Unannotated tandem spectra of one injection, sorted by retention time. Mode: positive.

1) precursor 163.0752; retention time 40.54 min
57.0706 (101), 82.0143 (622), 83.0860 (43), 89.0602 (246), 100.0247 (999), 105.0338 (691), 106.0371 (42), 107.0705 (48), 118.0350 (71), 119.0541 (34), 123.0404 (119), 145.0646 (53), 163.0751 (406)

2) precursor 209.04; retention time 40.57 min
84.9601 (999), 102.9705 (295), 120.9808 (73), 125.9862 (466), 126.9895 (35), 143.9966 (109), 145.0091 (33), 195.0284 (49)

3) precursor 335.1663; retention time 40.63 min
173.0958 (178), 243.1738 (999), 244.1771 (170)

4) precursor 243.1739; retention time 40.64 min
173.0958 (999), 174.0991 (118), 179.9903 (39), 187.1114 (89), 203.0589 (34), 203.0759 (94), 243.1738 (916)

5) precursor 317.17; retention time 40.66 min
60.0451 (999), 81.0704 (44), 95.0858 (58), 119.0855 (32), 173.1322 (42), 187.0750 (82), 239.1425 (106), 252.2680 (61), 257.1530 (182), 264.2680 (78), 265.2518 (31), 270.2784 (95), 282.2784 (497), 300.2889 (347)

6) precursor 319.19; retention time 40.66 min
60.0451 (999), 67.0548 (31), 81.0703 (41), 95.0858 (55), 189.0906 (43), 241.1581 (40), 252.2679 (50), 259.1688 (52), 264.2678 (60), 270.2783 (78), 282.2783 (382), 283.2817 (114), 300.2888 (229), 301.2921 (76)

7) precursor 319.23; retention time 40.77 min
60.0451 (999), 61.0484 (34), 81.0704 (43), 95.0859 (51), 189.0906 (47), 241.1581 (53), 252.2680 (46), 259.1690 (63), 264.2681 (59), 270.2786 (75), 282.2785 (344), 283.2820 (113), 300.2890 (225), 301.2924 (76)

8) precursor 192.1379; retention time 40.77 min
59.0498 (134), 82.0142 (79), 100.0246 (106), 108.9043 (54), 110.0088 (716), 111.0092 (69), 119.0491 (625), 128.0191 (999), 129.0194 (84), 133.1009 (42), 135.1166 (67), 146.0295 (42), 151.0349 (108), 192.1378 (848)

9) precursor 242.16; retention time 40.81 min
171.0802 (319), 172.0834 (97), 173.0958 (999), 187.1114 (100), 189.0848 (39), 199.1115 (42), 201.1270 (33), 225.1270 (40), 227.1426 (111), 242.1617 (151)

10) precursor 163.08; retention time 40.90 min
57.0706 (139), 73.0290 (32), 82.0143 (613), 83.0860 (52), 89.0601 (310), 100.0246 (999), 105.0337 (774), 106.0371 (40), 107.0705 (55), 107.0857 (36), 118.0349 (70), 119.0541 (36), 123.0403 (147), 145.0646 (64)

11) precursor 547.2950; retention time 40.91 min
118.0863 (116), 162.0912 (52), 184.0727 (30), 185.0706 (48), 199.1112 (93), 209.0440 (466), 213.1268 (35), 227.1427 (38), 241.1579 (32), 269.1893 (999), 270.1925 (120), 279.1122 (342), 280.1154 (44)

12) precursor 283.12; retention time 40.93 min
81.0704 (79), 95.0859 (108), 119.0492 (999), 179.0012 (69), 195.1164 (118), 197.0117 (69), 209.1322 (90), 213.0904 (71), 221.1534 (78), 223.1475 (67), 241.1218 (82), 265.1581 (122), 265.1944 (129), 267.1591 (75)

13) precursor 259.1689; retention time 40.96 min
136.9309 (106), 147.0326 (214), 154.9414 (420), 172.9520 (342), 173.0482 (411), 177.9574 (122), 189.0907 (509), 191.0587 (999), 195.9680 (88), 199.1114 (127), 217.1219 (271), 219.0536 (863), 241.1582 (226), 259.1689 (209)

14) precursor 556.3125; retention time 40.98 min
72.0813 (147), 86.0969 (362), 136.0755 (999), 137.0788 (81), 151.0750 (86), 185.1645 (353), 213.1592 (298), 235.1437 (501), 249.1593 (738), 263.1385 (289), 277.1541 (454), 299.1384 (667), 300.1418 (86), 327.1329 (280)

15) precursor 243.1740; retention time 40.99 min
84.9602 (36), 161.0118 (39), 173.0958 (999), 174.0991 (101), 175.0640 (49), 175.0812 (41), 179.9903 (73), 187.1114 (86), 203.0589 (98), 203.0759 (191), 225.1269 (54), 225.1633 (43), 227.1427 (69), 243.1739 (914)

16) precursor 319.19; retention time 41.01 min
60.0451 (999), 95.0859 (76), 189.0908 (140), 213.0905 (65), 241.1583 (152), 253.1582 (98), 259.1689 (329), 265.1582 (109), 273.1844 (78), 282.2787 (375), 283.1689 (199), 283.2821 (87), 300.2892 (226), 301.1792 (119)

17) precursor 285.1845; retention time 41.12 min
157.0644 (38), 171.0801 (29), 197.0957 (50), 199.1113 (182), 211.1113 (72), 213.1270 (56), 215.1063 (42), 225.1269 (176), 229.1218 (55), 239.1426 (50), 243.1375 (32), 267.1737 (412), 268.1772 (71), 285.1842 (999)

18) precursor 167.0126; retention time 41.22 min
84.9601 (999), 102.0221 (30), 102.9705 (279), 111.0207 (33), 120.9808 (61), 125.9862 (136), 143.9966 (34)

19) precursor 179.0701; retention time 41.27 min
56.9655 (999), 97.9917 (782), 116.0020 (123), 133.1011 (37), 150.0265 (44), 151.0751 (38), 179.0701 (79)

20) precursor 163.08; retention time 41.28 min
57.0706 (116), 82.0143 (679), 83.0860 (45), 89.0601 (237), 100.0246 (999), 105.0337 (556), 106.0370 (32), 107.0705 (43), 117.0699 (32), 118.0350 (76), 123.0403 (150), 145.0646 (47)

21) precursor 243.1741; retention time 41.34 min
84.9602 (117), 95.0860 (93), 161.0119 (104), 173.0960 (979), 174.0993 (124), 175.0641 (169), 175.0813 (96), 179.9906 (173), 187.1115 (91), 203.0591 (305), 203.0761 (390), 221.0695 (84), 225.1271 (155), 243.1741 (999)

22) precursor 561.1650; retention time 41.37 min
118.0863 (136), 235.1322 (60), 241.0860 (116), 269.0802 (999), 270.0878 (538), 271.0940 (88), 291.0758 (415), 292.0825 (130)

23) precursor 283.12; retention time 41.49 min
69.0341 (40), 81.0704 (39), 83.0496 (39), 95.0859 (33), 119.0492 (999), 120.0525 (69), 209.1322 (37), 213.0907 (78), 223.1113 (42), 223.1480 (32), 253.1581 (52), 255.1738 (35), 265.1582 (148), 265.1941 (47)

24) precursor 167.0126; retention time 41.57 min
84.0118 (38), 84.9601 (999), 93.9845 (40), 102.0222 (51), 102.9705 (280), 107.0857 (31), 111.0207 (47), 120.9809 (65), 125.9862 (146), 143.9966 (32)

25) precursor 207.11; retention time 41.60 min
84.9602 (999), 102.9705 (293), 120.9809 (64), 125.9862 (541), 143.9966 (131)

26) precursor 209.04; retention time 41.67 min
84.9602 (999), 102.9705 (319), 120.9809 (75), 125.9862 (506), 126.9896 (32), 143.9966 (118), 145.0092 (40), 166.0824 (37)

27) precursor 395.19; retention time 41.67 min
149.0957 (33), 157.0646 (64), 171.0801 (45), 184.0731 (82), 199.1115 (90), 213.1268 (37), 227.1427 (150), 241.1583 (103), 269.1895 (999), 270.1929 (180), 285.1843 (82), 287.2000 (354), 288.2037 (56), 299.2001 (33)

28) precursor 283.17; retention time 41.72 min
56.9655 (32), 69.0341 (38), 119.0492 (999), 120.0525 (84), 140.9856 (38), 158.9962 (44), 197.0957 (35), 213.0905 (114), 215.1062 (48), 223.1113 (68), 241.1217 (43), 265.1581 (195), 266.1616 (34), 283.1687 (183)

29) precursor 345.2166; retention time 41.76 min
60.0451 (999), 70.0658 (63), 81.0704 (69), 88.0761 (49), 95.0859 (68), 103.0505 (560), 173.0959 (120), 214.0940 (47), 243.1740 (737), 244.1774 (132), 266.1615 (101), 267.1750 (70), 285.1849 (107), 299.1638 (148)

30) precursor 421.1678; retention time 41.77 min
119.0491 (479), 120.0525 (65), 149.0230 (88), 173.0957 (260), 179.0008 (48), 197.0956 (73), 215.1426 (215), 241.1581 (89), 242.1659 (110), 243.1738 (999), 244.1771 (163), 267.1737 (297), 268.1793 (91), 285.1836 (45)

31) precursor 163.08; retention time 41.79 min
57.0706 (110), 82.0143 (657), 83.0860 (44), 89.0601 (276), 100.0246 (999), 105.0337 (617), 106.0371 (36), 107.0705 (42), 107.0857 (39), 117.0699 (32), 118.0350 (72), 119.0541 (31), 123.0403 (150), 145.0645 (50)

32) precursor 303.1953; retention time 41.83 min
69.0705 (92), 111.1170 (127), 140.9857 (112), 158.9963 (109), 187.0751 (115), 215.1064 (91), 229.1220 (369), 243.1376 (618), 243.1739 (116), 244.1410 (101), 247.1325 (104), 285.1844 (999), 286.1878 (179), 303.1949 (168)

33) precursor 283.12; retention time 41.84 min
56.9656 (83), 119.0493 (999), 120.0526 (76), 140.9857 (102), 158.9964 (118), 197.0960 (72), 197.1324 (89), 213.0908 (243), 215.1066 (129), 223.1115 (161), 241.1219 (100), 265.1584 (486), 265.1943 (80), 266.1620 (73)

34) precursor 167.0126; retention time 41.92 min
84.9601 (999), 102.0222 (39), 102.9705 (277), 111.0207 (37), 120.9809 (70), 125.9862 (132), 143.9966 (35)

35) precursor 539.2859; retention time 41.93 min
72.0814 (191), 86.0969 (238), 136.0755 (999), 137.0789 (52), 184.0732 (65), 185.1645 (188), 213.1592 (117), 235.1435 (524), 249.1592 (428), 263.1383 (198), 277.1543 (157), 299.1384 (544), 300.1411 (62), 327.1321 (121)

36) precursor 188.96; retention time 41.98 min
105.0701 (31), 106.9047 (999), 119.0855 (31), 125.0960 (31), 133.1010 (43), 147.0499 (43), 147.9308 (990), 149.0231 (371)

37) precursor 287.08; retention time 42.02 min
69.0713 (53), 111.1178 (57), 227.1428 (33), 269.0441 (49), 269.1531 (999), 270.1565 (159), 287.0807 (299)

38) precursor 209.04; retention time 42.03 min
84.9601 (999), 102.9704 (275), 120.9807 (56), 125.9861 (455), 143.9965 (103), 145.0090 (37), 209.0439 (201)

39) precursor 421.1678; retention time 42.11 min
71.0862 (52), 119.0492 (96), 149.0231 (96), 173.0959 (265), 179.0007 (54), 197.0958 (225), 215.1427 (387), 241.1582 (88), 242.1662 (98), 243.1739 (999), 244.1773 (151), 253.1582 (141), 267.1738 (639), 268.1807 (227)

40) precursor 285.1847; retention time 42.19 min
147.0801 (30), 173.0594 (67), 187.0750 (39), 215.1062 (999), 216.1095 (115), 229.1219 (103), 243.1375 (49), 267.1737 (30), 285.1842 (225)

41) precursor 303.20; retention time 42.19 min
173.0594 (45), 215.1062 (999), 216.1095 (128), 229.1218 (78), 243.1375 (36), 285.1842 (248), 286.1876 (47), 287.0808 (47)

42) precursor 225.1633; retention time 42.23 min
56.9656 (124), 101.9501 (224), 105.0338 (87), 119.9605 (248), 137.9708 (131), 142.9762 (227), 150.0265 (71), 160.9867 (133), 181.0281 (230), 183.1166 (112), 190.0334 (999), 191.0421 (74), 199.0387 (425), 225.1634 (387)

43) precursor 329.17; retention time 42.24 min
81.0703 (52), 91.0546 (45), 95.0858 (60), 98.9844 (72), 109.1013 (40), 259.0859 (54), 287.0807 (999), 288.0841 (494), 289.0867 (48), 297.1477 (573), 298.1511 (104)

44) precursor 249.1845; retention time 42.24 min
118.0777 (202), 150.0673 (114), 160.1244 (91), 161.0958 (999), 162.0991 (104), 176.1193 (73), 184.9694 (66), 187.0877 (57), 189.0910 (55), 196.0928 (71), 203.1064 (69), 203.1428 (78), 231.1012 (96), 231.1375 (200)

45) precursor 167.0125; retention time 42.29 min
84.9601 (999), 102.0222 (31), 102.9705 (281), 111.0207 (40), 120.9808 (64), 125.9862 (136), 143.9965 (36)

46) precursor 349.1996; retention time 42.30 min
128.0817 (290), 189.0906 (63), 215.1063 (999), 216.1096 (239), 227.1424 (61), 229.1221 (65), 242.1660 (901), 243.1694 (143), 245.1893 (56), 253.1581 (69), 285.1843 (557), 286.1877 (201), 302.1870 (841), 303.1904 (164)

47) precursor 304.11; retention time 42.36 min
173.0593 (47), 215.1061 (999), 216.1093 (230), 229.1217 (76), 243.1373 (31), 285.1840 (212), 286.1874 (76)

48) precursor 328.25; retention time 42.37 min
81.0704 (67), 90.0554 (34), 95.0859 (77), 98.9845 (69), 109.1014 (50), 259.0861 (46), 287.0809 (999), 288.0843 (185), 292.2264 (35), 297.1479 (767)

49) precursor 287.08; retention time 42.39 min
174.0627 (59), 198.0990 (60), 200.1146 (82), 214.1305 (67), 215.1062 (310), 216.1095 (999), 217.1125 (129), 226.1302 (172), 230.1251 (128), 244.1406 (66), 255.1691 (83), 268.1771 (283), 269.1531 (76), 287.0806 (602)

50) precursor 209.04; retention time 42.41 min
84.9601 (999), 102.9704 (219), 120.9807 (43), 125.9861 (373), 143.9965 (98), 145.0091 (42), 209.0439 (192)

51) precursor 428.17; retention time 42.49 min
98.9844 (77), 267.1738 (126), 285.1842 (230), 339.1255 (999), 340.1291 (171), 341.1414 (93), 357.1359 (522), 358.1393 (76), 359.1519 (77), 369.1361 (827), 370.1393 (150), 387.1469 (552), 388.1498 (101), 405.1579 (117)

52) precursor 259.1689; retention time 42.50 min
136.9310 (84), 147.0327 (202), 154.9415 (347), 171.0801 (100), 172.9521 (318), 173.0483 (380), 177.9574 (115), 189.0908 (266), 191.0588 (999), 201.1272 (186), 219.0537 (705), 229.1584 (140), 241.1583 (196), 259.1689 (378)

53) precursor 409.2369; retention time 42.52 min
79.0548 (943), 81.0704 (679), 91.0546 (999), 117.0700 (864), 119.0856 (729), 121.0648 (728), 171.1165 (766), 183.1167 (928), 195.1166 (711), 209.1322 (875), 221.1322 (694), 223.1477 (874), 225.1634 (794), 285.1842 (829)

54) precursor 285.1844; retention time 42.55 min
171.0802 (37), 183.0802 (44), 197.0958 (135), 199.1114 (157), 211.1114 (77), 213.1271 (94), 215.1063 (265), 225.1269 (277), 229.1219 (65), 239.1427 (63), 254.1660 (113), 267.1738 (413), 268.1772 (78), 285.1842 (999)

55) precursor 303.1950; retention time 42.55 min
173.0594 (47), 215.1062 (999), 216.1095 (129), 229.1219 (79), 243.1376 (34), 257.1895 (31), 267.1737 (53), 285.1842 (264), 286.1876 (54)

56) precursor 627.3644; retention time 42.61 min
285.1845 (43), 307.1663 (352), 308.1699 (54), 325.1764 (999), 326.1799 (138)

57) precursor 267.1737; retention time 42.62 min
98.9845 (40), 197.0958 (999), 198.0991 (126), 211.1114 (137), 215.1428 (84), 225.1270 (82), 267.1738 (689)

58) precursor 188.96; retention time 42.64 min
106.9047 (984), 147.9308 (999), 149.0230 (502)

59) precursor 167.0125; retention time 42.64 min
84.0119 (31), 84.9602 (999), 93.9845 (36), 102.0222 (48), 102.9705 (266), 111.0207 (44), 120.9809 (60), 125.9862 (132), 143.9966 (32)

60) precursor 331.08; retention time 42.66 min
60.0451 (52), 91.0546 (100), 98.9845 (60), 149.0230 (48), 253.1580 (35), 267.1735 (34), 271.1320 (70), 285.1841 (33), 298.1513 (233), 299.0543 (999), 299.1535 (43), 300.0577 (148)

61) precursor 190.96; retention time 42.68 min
59.0499 (86), 100.0247 (31), 105.9632 (36), 108.9044 (999), 110.0088 (267), 128.0191 (374), 149.0231 (684), 149.9305 (908), 150.0264 (95), 151.0349 (43)

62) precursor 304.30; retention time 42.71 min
58.0659 (55), 69.0705 (63), 91.0546 (222), 111.1170 (76), 173.0595 (52), 212.2370 (234), 215.1064 (999), 216.1097 (546), 229.1219 (81), 267.1740 (62), 268.1773 (53), 285.1844 (253), 286.1877 (237), 304.2993 (860)

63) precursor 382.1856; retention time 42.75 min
189.0907 (734), 190.0936 (55), 241.1583 (250), 248.1037 (52), 249.1117 (64), 256.1453 (185), 257.1521 (49), 258.1610 (421), 259.1671 (100), 301.1792 (999), 302.1827 (162), 318.1816 (91), 341.0925 (55), 341.2073 (80)

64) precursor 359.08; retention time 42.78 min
237.1634 (41), 309.0386 (116), 327.0489 (999), 328.0525 (142), 341.0644 (59)

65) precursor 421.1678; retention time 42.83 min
119.0492 (351), 149.0231 (63), 173.0958 (257), 179.0006 (60), 197.0957 (127), 215.1427 (261), 241.1581 (90), 242.1661 (121), 243.1739 (999), 244.1773 (164), 253.1581 (73), 267.1738 (420), 268.1806 (139), 269.1894 (117)

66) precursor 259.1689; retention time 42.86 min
136.9309 (86), 146.0486 (115), 147.0326 (206), 154.9414 (404), 172.9520 (339), 173.0482 (340), 177.9573 (118), 189.0907 (768), 191.0587 (999), 195.9680 (95), 199.1116 (122), 219.0536 (855), 241.1582 (417), 259.1688 (656)

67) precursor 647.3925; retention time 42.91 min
173.1324 (47), 181.1008 (97), 183.1167 (46), 195.1166 (47), 199.1115 (68), 201.1268 (63), 225.1632 (49), 241.1946 (45), 251.1790 (277), 253.1944 (57), 269.1894 (260), 287.2000 (132), 315.1945 (999), 316.1979 (157)

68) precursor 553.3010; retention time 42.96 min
69.0705 (49), 86.0969 (655), 136.0755 (999), 137.0788 (51), 199.1802 (343), 204.1381 (75), 227.1748 (153), 249.1593 (932), 250.1628 (96), 277.1540 (281), 299.1384 (628), 300.1421 (86), 317.2220 (48), 327.1323 (133)

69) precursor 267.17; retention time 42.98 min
56.9656 (413), 97.9917 (498), 98.9845 (220), 137.0435 (326), 146.0487 (508), 173.0903 (440), 181.0878 (309), 182.0957 (481), 183.1167 (217), 195.0854 (270), 197.0959 (999), 204.0905 (503), 215.1430 (319), 225.1959 (231)

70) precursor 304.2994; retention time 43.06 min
58.0659 (62), 91.0546 (260), 92.0580 (12), 212.2369 (277), 213.2403 (31), 215.1063 (54), 216.1096 (29), 269.1895 (10), 285.1843 (15), 286.1878 (14), 304.2992 (999)

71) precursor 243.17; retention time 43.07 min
56.9655 (89), 95.0859 (69), 171.0743 (68), 173.0959 (999), 174.0991 (104), 175.0813 (70), 179.9904 (107), 180.0798 (351), 187.1113 (90), 189.0850 (97), 203.0591 (99), 203.0760 (328), 225.1635 (73), 243.1740 (814)

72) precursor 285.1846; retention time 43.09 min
183.0802 (51), 197.0957 (100), 199.1114 (164), 201.1271 (40), 211.1113 (74), 213.1270 (106), 215.1063 (116), 225.1269 (288), 229.1218 (61), 239.1426 (73), 254.1660 (116), 267.1737 (414), 268.1772 (78), 285.1842 (999)

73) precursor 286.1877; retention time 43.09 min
197.0958 (218), 199.1113 (462), 211.1113 (156), 213.1271 (272), 215.1063 (209), 225.1269 (647), 226.1301 (242), 239.1426 (161), 254.1660 (281), 255.1700 (136), 267.1737 (836), 268.1771 (381), 269.1902 (167), 286.1876 (999)

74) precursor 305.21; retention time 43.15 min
58.0658 (225), 91.0546 (999), 92.0579 (108), 199.1112 (99), 212.2368 (918), 213.2403 (181), 215.1425 (121), 216.1096 (61), 227.1424 (81), 241.1579 (50), 243.1738 (69), 257.1893 (54), 269.1894 (250), 287.2003 (80)

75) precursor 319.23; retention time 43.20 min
189.0906 (37), 215.1062 (156), 239.1424 (31), 253.1580 (425), 254.1614 (76), 259.1687 (42), 259.2051 (45), 267.1738 (34), 268.1814 (999), 269.1533 (33), 269.1847 (204), 284.1763 (56), 301.2155 (48)

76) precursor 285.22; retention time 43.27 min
197.0957 (260), 199.1114 (344), 211.1113 (175), 213.1270 (230), 215.1062 (627), 216.1094 (103), 225.1269 (639), 225.1633 (188), 226.1298 (99), 229.1218 (170), 239.1425 (152), 254.1659 (261), 267.1737 (999), 268.1772 (183)

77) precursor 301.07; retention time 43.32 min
213.0906 (81), 215.1063 (369), 241.1218 (71), 241.1581 (104), 253.1581 (482), 254.1615 (66), 265.1581 (69), 268.1815 (668), 269.1848 (100), 271.2050 (84), 283.0594 (999), 283.1687 (271), 283.2047 (121), 284.0628 (159)

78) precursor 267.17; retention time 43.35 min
98.9844 (84), 183.0799 (32), 197.0957 (160), 211.1113 (73), 225.1269 (90), 226.1349 (116), 239.1426 (72), 253.1581 (999), 267.1738 (500)

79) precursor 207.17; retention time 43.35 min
84.9601 (999), 102.9704 (269), 120.9808 (63), 125.9861 (537), 143.9965 (129), 207.1739 (101)

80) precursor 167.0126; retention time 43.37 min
84.9601 (999), 102.0221 (37), 102.9704 (292), 111.0206 (47), 120.9808 (73), 125.9861 (149), 143.9965 (33)

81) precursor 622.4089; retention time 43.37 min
173.0958 (42), 243.1738 (999), 244.1772 (126), 285.1842 (149), 303.1948 (31)

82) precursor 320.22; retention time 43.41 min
173.0957 (135), 215.1061 (137), 216.1095 (47), 243.1737 (999), 244.1771 (171), 253.1580 (352), 254.1613 (172), 259.2050 (114), 260.2084 (48), 267.1737 (62), 268.1814 (720), 269.1847 (433), 273.1841 (57), 285.1839 (232)

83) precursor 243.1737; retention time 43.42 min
173.0957 (999), 174.0990 (108), 187.1113 (86), 243.1737 (782)

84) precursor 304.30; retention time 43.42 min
91.0546 (222), 173.0959 (423), 174.0992 (156), 199.1115 (63), 212.2370 (231), 215.1064 (194), 215.1427 (109), 216.1097 (97), 243.1740 (999), 244.1773 (699), 245.1801 (64), 269.1895 (169), 285.1844 (62), 304.2992 (837)

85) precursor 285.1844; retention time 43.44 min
183.0801 (52), 197.0957 (67), 199.1114 (157), 211.1113 (69), 213.1270 (104), 215.1062 (125), 225.1269 (270), 226.1300 (42), 229.1218 (49), 239.1426 (63), 254.1659 (119), 267.1737 (391), 268.1771 (80), 285.1842 (999)

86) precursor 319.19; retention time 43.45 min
173.0958 (94), 189.0907 (65), 215.1062 (158), 241.1582 (67), 243.1738 (902), 253.1581 (397), 254.1615 (65), 259.1688 (79), 259.2051 (133), 267.1739 (70), 268.1815 (999), 269.1848 (160), 285.1842 (267), 301.2155 (78)

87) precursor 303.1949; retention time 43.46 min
173.0959 (342), 174.0992 (35), 215.1063 (213), 216.1097 (30), 243.1739 (999), 244.1772 (172), 267.1740 (34), 285.0653 (42), 285.1844 (83)

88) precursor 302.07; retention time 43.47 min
173.0959 (208), 215.1063 (179), 242.1662 (44), 243.1738 (691), 267.1739 (31), 283.0596 (999), 283.1683 (32), 284.0628 (328), 285.0652 (35), 285.1842 (67)

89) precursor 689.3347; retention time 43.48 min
98.9756 (123), 144.9805 (200), 158.9961 (183), 243.1738 (130), 327.1255 (714), 339.1253 (181), 341.1411 (873), 342.1451 (151), 345.1358 (999), 346.1396 (120), 353.1407 (240), 359.1516 (475), 369.1359 (118), 387.1469 (560)

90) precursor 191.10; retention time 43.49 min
59.0499 (99), 105.9633 (32), 108.9044 (999), 110.0088 (226), 128.0191 (252), 149.0231 (341), 149.9305 (835), 150.0264 (77)

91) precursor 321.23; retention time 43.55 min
95.0859 (32), 173.0958 (150), 174.0992 (34), 215.1426 (46), 225.1271 (34), 241.1582 (52), 243.1738 (999), 244.1772 (383), 267.1738 (84), 268.1773 (39), 269.1884 (110), 285.1843 (503), 286.1877 (195), 287.2020 (37)

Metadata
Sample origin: Aspergillus wentii
MS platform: Q Exactive
Data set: FAC-MS A terreus
Keywords: FAC-MS
MassIVE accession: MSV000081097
